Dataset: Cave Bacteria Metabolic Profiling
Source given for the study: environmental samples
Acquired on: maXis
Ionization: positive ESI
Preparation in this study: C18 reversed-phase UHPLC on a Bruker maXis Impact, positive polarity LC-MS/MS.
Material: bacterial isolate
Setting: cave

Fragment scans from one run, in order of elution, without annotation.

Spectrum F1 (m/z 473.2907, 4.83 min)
mz,intensity
120.0807,39
191.1457,11
197.1263,11
200.1019,14
227.1855,11
256.2378,100
257.2415,19
363.2750,11
381.2849,40
382.2885,14

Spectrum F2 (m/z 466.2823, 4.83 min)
mz,intensity
120.0808,38
177.1457,11
197.1268,14
219.1495,13
254.2577,16
256.2378,100
257.2391,18
381.2835,41
382.2862,12
452.3572,12

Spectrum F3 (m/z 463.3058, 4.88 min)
mz,intensity
86.0969,11
191.1462,8
200.1016,15
211.1439,11
254.2585,9
256.2373,100
257.2402,18
363.2760,9
381.2840,50
382.2841,12

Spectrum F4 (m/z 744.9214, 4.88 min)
mz,intensity
116.0676,36
183.1488,35
188.1037,35
212.1628,100
213.1619,46
229.1543,63
243.1318,46
312.2260,30
660.3902,67
744.9248,38

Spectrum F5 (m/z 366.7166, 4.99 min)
mz,intensity
130.0656,37
132.0805,37
140.0861,25
146.0610,42
149.1324,25
159.0923,92
167.0598,28
185.0681,31
188.0690,100
224.0789,75

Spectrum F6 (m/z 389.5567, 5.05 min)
mz,intensity
103.0527,31
110.0721,53
120.0804,87
130.0647,33
159.0913,100
170.0569,30
188.1016,40
203.1127,33
249.1259,46
253.1248,29

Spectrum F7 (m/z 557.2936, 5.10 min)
mz,intensity
136.0752,23
170.1145,18
174.0525,17
263.1382,100
264.1114,70
264.1324,29
280.1434,24
292.1106,30
295.1661,20
360.1912,90

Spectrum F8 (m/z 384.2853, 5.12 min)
mz,intensity
95.0857,11
100.0287,10
107.0852,24
110.0705,13
111.0780,13
149.1320,13
238.2147,27
256.2270,100
257.2310,44
339.1230,12

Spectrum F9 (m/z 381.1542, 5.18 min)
mz,intensity
105.0337,100
105.0552,7
129.1015,7
146.0335,18
174.0448,8
186.1001,7
207.1228,8
231.1234,18
280.1433,13
381.1543,31

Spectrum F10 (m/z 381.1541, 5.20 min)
mz,intensity
84.0838,21
105.0334,100
106.0341,16
129.0996,23
130.0465,17
146.0335,19
183.1518,16
185.0640,18
231.1196,28
381.1553,15

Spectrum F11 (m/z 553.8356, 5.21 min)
mz,intensity
129.1004,56
136.0760,100
146.0616,34
156.1793,58
170.1937,40
175.0867,36
185.1639,37
264.1333,40
280.1457,88
308.1381,40

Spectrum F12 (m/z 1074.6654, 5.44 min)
mz,intensity
156.1778,5
259.1594,5
265.1422,5
286.1593,6
326.2054,5
399.2328,6
1056.6857,5
1057.6398,12
1058.6422,8
1074.6642,100

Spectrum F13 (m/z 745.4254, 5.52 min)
mz,intensity
101.0712,31
184.1667,61
212.1633,100
243.1328,53
312.2292,37
342.2019,44
618.2944,30
660.3922,76
661.3959,47
745.4235,32

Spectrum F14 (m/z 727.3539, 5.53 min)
mz,intensity
183.1484,44
211.1432,44
212.1463,10
229.1556,10
307.0819,9
326.2066,31
374.1602,100
375.1630,26
402.1546,31
499.2048,12

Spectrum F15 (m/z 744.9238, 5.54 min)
mz,intensity
188.1033,36
212.1652,100
243.1340,60
312.2270,32
342.1989,50
343.1980,42
456.2788,33
619.2987,30
660.3870,83
744.9235,58

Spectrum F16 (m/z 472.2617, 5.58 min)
mz,intensity
104.0531,31
130.0646,36
144.0812,42
188.0705,100
200.0713,21
202.0854,18
205.0961,48
217.0954,30
324.1941,90
325.1967,18

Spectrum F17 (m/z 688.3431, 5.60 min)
mz,intensity
116.0694,15
183.1489,80
211.1435,68
229.1512,17
268.0706,32
326.2056,25
335.1490,100
336.1530,26
363.1430,79
364.1489,14

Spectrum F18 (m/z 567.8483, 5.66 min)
mz,intensity
129.1028,47
136.0749,100
146.0630,33
174.0550,76
184.2059,81
249.1628,29
559.3300,57
559.8372,60
560.3312,36
567.8493,37

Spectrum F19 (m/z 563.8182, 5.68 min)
mz,intensity
129.1019,40
130.0665,31
136.0761,39
174.0522,28
184.2065,35
362.2659,36
363.2719,26
555.3144,66
561.4072,32
563.8137,100

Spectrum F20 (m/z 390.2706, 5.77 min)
mz,intensity
120.0813,13
130.0650,16
149.0213,14
159.0913,19
170.0631,11
176.0738,12
188.0711,11
249.1194,11
298.1568,10
390.2694,100

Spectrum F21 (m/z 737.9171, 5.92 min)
mz,intensity
159.0910,88
184.1717,37
198.1501,49
212.1647,78
229.1175,44
328.1779,34
437.1922,100
518.2352,44
646.3766,47
737.9150,36

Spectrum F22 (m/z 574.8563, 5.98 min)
mz,intensity
129.1020,36
136.0768,100
137.0746,21
174.0549,53
198.2185,56
202.0477,24
249.1631,20
264.1342,26
566.3433,42
566.8450,20

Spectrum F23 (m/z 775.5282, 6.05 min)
mz,intensity
300.2655,1
354.9464,1
363.1933,1
381.2160,1
382.2145,1
448.2397,1
589.5455,1
631.2881,1
672.4625,1
775.5283,100

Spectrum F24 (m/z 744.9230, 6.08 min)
mz,intensity
212.1648,100
213.1630,79
219.1324,40
243.1338,72
342.2007,42
343.2000,45
418.1740,40
518.2340,63
660.3879,96
661.3966,49

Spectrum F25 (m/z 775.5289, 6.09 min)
mz,intensity
129.1052,4
226.1187,3
299.2522,4
437.2005,6
495.2742,4
587.4171,5
591.7823,4
657.3369,5
771.3239,4
775.5285,100

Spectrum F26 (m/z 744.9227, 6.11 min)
mz,intensity
101.0709,30
159.0916,36
184.1687,53
188.1002,29
212.1632,100
213.1600,40
312.2239,45
342.1994,32
343.1980,42
660.3918,52

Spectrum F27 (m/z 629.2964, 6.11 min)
mz,intensity
130.0654,100
131.0701,25
140.0337,25
173.1317,11
196.0978,11
229.1923,17
234.1111,24
243.1082,12
366.2400,15
384.2512,11

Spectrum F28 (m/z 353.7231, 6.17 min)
mz,intensity
124.0073,65
142.0176,57
181.0766,23
209.0581,100
224.1028,36
227.0709,76
233.1044,65
259.1753,32
282.1013,25
302.1905,25

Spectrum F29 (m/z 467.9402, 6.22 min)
mz,intensity
98.9840,7
109.1025,5
132.1000,6
154.0878,6
155.0115,13
159.0914,12
173.0204,6
243.2260,6
299.2566,100
300.2640,6

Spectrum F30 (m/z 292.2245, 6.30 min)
mz,intensity
86.0598,42
111.0786,7
153.1022,28
154.0866,100
155.0892,10
171.1139,9
172.0963,60
189.1231,7
239.1400,6
257.1473,7
